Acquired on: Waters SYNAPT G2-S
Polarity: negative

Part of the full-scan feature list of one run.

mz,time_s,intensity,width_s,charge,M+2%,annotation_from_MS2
227.995,66,5.0e4,25,1,6,
128.035,66,7.5e3,15,-,-,
249.005,66,4.5e3,15,-,-,
387.012,66,3.2e3,12,-,-,
148.040,66,2.0e3,20,-,-,
381.044,66,2.0e3,23,-,-,
220.974,66,1.7e3,20,-,-,
248.966,66,1.2e3,28,-,-,
222.990,71,3.1e4,16,-,-,
302.048,71,9.4e3,16,-,-,
240.049,71,9.2e3,13,-,-,
342.040,71,7.6e3,16,-,-,
383.113,71,2.9e3,16,-,-,
359.093,71,2.5e3,13,-,-,
440.005,71,2.3e3,15,-,-,
133.050,71,1.8e3,16,-,-,
209.055,71,1.8e3,25,-,-,
263.020,74,1.4e4,16,1,-,
189.039,74,1.3e4,16,-,-,
214.016,74,8.5e3,16,-,-,
197.067,74,4.0e3,16,-,-,
279.068,74,3.4e3,12,-,-,
117.019,74,2.3e3,16,-,-,
301.051,74,1.7e3,20,-,-,
192.980,79,1.8e4,16,-,-,
147.029,79,1.1e4,16,-,-,
188.001,79,7.5e3,16,1,7,C6H6NO4S-
180.066,79,4.2e3,13,-,-,
260.021,82,8.0e4,16,1,-,
282.002,82,2.6e4,16,1,-,
188.985,82,1.2e4,16,-,-,
297.976,82,5.3e3,16,-,-,
232.026,82,3.9e3,16,-,-,
191.001,82,2.2e3,16,-,-,
338.083,82,2.2e3,28,-,-,
216.032,82,1.7e3,28,-,-,
218.065,82,1.2e3,13,-,-,
267.070,82,1.1e3,15,-,-,
215.000,82,1.1e3,12,-,-,
324.067,87,2.3e4,12,-,-,
167.034,87,5.1e3,15,-,-,
392.053,87,2.6e3,15,-,-,
161.045,87,2.3e3,20,-,-,
182.044,91,2.2e4,16,-,-,
180.051,91,1.3e4,16,-,-,
138.055,91,1.3e4,16,-,-,
204.979,91,9.1e3,16,1,5,
144.066,91,4.4e3,16,-,-,
205.033,91,2.5e3,16,-,-,
102.056,91,1.2e3,15,-,-,
135.030,91,1.2e3,20,-,-,
230.047,94,1.5e4,15,-,-,
215.102,94,7.6e3,15,-,-,
163.060,94,3.2e3,15,-,-,
103.040,94,1.2e3,28,-,-,
173.092,94,1.2e3,15,-,-,
198.039,94,1.1e3,20,-,-,
365.042,94,1.1e3,33,-,-,
181.036,99,2.4e4,16,-,-,
319.062,99,2.0e4,16,-,-,
142.050,99,5.7e3,16,-,-,
341.043,99,2.9e3,20,-,-,
143.034,99,1.6e3,20,-,-,
269.075,99,1.5e3,15,-,-,
194.048,99,1.0e3,15,-,-,
218.995,102,3.9e4,28,-,-,
383.113,102,1.9e4,13,-,-,
283.065,102,4.3e3,16,-,-,
197.066,102,2.0e3,20,-,-,
220.990,102,1.8e3,28,-,-,
405.095,102,1.5e3,25,-,-,
174.955,102,1.5e3,44,-,-,
433.115,102,1.1e3,25,-,-,
165.041,107,2.1e4,16,-,-,
197.044,107,1.3e4,25,-,-,
264.051,107,1.3e4,21,-,-,
310.112,107,7.8e3,21,-,-,
147.066,107,5.0e3,16,1,-,
315.067,107,3.7e3,21,-,-,
263.020,107,3.6e3,28,-,-,
286.033,107,3.5e3,20,-,-,
340.062,107,1.9e3,20,-,-,
261.999,107,1.6e3,12,-,-,
227.995,110,2.5e5,17,1,4,
243.990,110,1.2e4,13,-,-,
149.044,110,2.6e3,12,-,-,
152.034,110,2.4e3,17,-,-,
218.047,110,1.8e3,20,-,-,
188.092,110,1.6e3,13,-,-,
233.011,115,8.0e4,15,1,-,C8H9O6S-
278.068,115,3.1e4,12,-,-,
232.974,115,1.2e4,15,-,-,
258.005,115,1.1e4,15,1,-,
148.040,115,8.3e3,20,-,-,
220.974,115,8.3e3,12,-,-,
161.045,115,8.1e3,15,-,-,
153.055,115,5.9e3,15,-,-,
317.048,115,4.8e3,24,-,-,
153.019,115,4.4e3,15,-,-,
191.055,115,3.6e3,24,-,-,
300.049,115,3.3e3,12,-,-,
127.040,115,3.0e3,28,-,-,
301.053,115,2.5e3,45,-,-,
162.022,115,2.1e3,32,-,-,
220.062,115,1.4e3,29,-,-,
101.025,115,1.4e3,28,-,-,
264.088,115,1.3e3,29,-,-,
419.148,115,1.1e3,29,-,-,
195.051,119,1.7e5,17,-,-,
194.045,119,3.7e4,17,-,-,
377.140,119,2.1e4,17,-,-,
125.024,119,1.6e4,12,-,-,
303.069,119,1.4e4,17,-,-,
137.024,119,1.3e4,29,-,-,
357.078,119,7.4e3,24,-,-,
249.005,119,7.1e3,20,-,-,
147.032,119,3.9e3,20,-,-,
329.082,119,3.5e3,20,-,-,
291.014,119,3.4e3,25,-,-,
246.006,119,3.3e3,20,-,-,
366.077,119,2.8e3,25,-,-,
189.076,119,2.5e3,17,-,-,
231.085,119,2.4e3,20,-,-,
387.088,119,2.3e3,20,-,-,
233.101,119,1.8e3,29,-,-,
275.110,119,1.6e3,12,-,-,
183.029,119,1.6e3,15,-,-,
415.081,119,1.4e3,17,-,-,
324.069,122,4.1e5,12,-,-,
230.995,122,7.9e4,12,-,-,
343.063,122,6.7e4,15,-,-,
246.990,122,6.0e4,15,1,5,
204.980,122,5.0e4,12,-,-,
175.024,122,1.8e4,20,1,-,
167.034,122,1.8e4,15,-,-,
193.035,122,1.7e4,15,-,-,
113.024,122,1.2e4,36,-,-,
258.989,122,1.1e4,29,-,-,
415.118,122,7.1e3,15,-,-,
160.040,122,6.2e3,36,-,-,
145.062,122,5.8e3,15,-,-,
123.045,122,5.0e3,15,-,-,
379.155,122,4.8e3,33,1,-,
389.103,122,3.6e3,15,-,-,
401.103,122,3.5e3,24,-,-,
131.035,122,3.4e3,12,-,-,
284.122,122,3.3e3,20,-,-,
165.018,122,3.1e3,15,-,-,
179.056,122,2.7e3,20,-,-,
313.089,122,2.3e3,24,-,-,
292.083,122,2.3e3,15,-,-,
347.131,122,2.1e3,20,-,-,
391.117,122,1.3e3,29,-,-,
187.060,122,1.3e3,28,-,-,
103.004,122,1.2e3,49,-,-,
188.985,127,8.9e5,13,-,-,
109.029,127,1.2e5,17,-,-,
361.145,127,7.4e4,29,1,-,
305.030,127,6.8e4,13,-,-,
303.014,127,6.7e4,17,-,-,
375.124,127,2.5e4,25,1,-,
157.050,127,1.7e4,17,-,-,
363.159,127,1.4e4,20,1,-,
121.029,127,1.1e4,24,-,-,
181.050,127,9.2e3,13,-,-,
399.086,127,8.7e3,17,-,-,
229.117,127,5.6e3,29,-,-,
179.033,127,5.5e3,20,-,-,
209.043,127,5.1e3,20,-,-,
180.065,127,4.5e3,20,-,-,
417.169,127,4.1e3,20,1,-,
385.108,127,3.4e3,29,-,-,
337.051,127,2.7e3,29,-,-,
319.045,127,2.6e3,13,-,-,
413.103,127,1.4e3,25,-,-,
315.013,127,1.3e3,25,-,-,
455.111,127,1.2e3,24,-,-,
211.059,131,1.3e5,20,-,-,
261.005,131,1.0e5,17,1,-,
151.039,131,8.4e4,17,-,-,
371.093,131,6.7e4,17,1,-,
144.045,131,6.4e4,17,1,-,
330.024,131,5.3e4,13,-,-,
304.082,131,3.8e4,17,-,-,
149.060,131,2.1e4,25,-,-,
247.026,131,2.0e4,17,-,-,
276.999,131,1.7e4,17,-,-,
317.030,131,1.3e4,22,-,-,
252.085,131,1.1e4,20,-,-,
163.039,131,6.9e3,12,-,-,
108.022,131,4.4e3,17,-,-,
217.106,131,3.7e3,29,-,-,
135.044,131,3.2e3,32,-,-,
401.138,131,3.1e3,37,-,-,
272.021,131,3.0e3,25,-,-,
293.120,131,2.8e3,17,-,-,
387.123,131,2.4e3,24,-,-,
137.060,131,2.2e3,20,-,-,
353.083,131,2.1e3,29,-,-,
381.076,131,1.4e3,41,-,-,
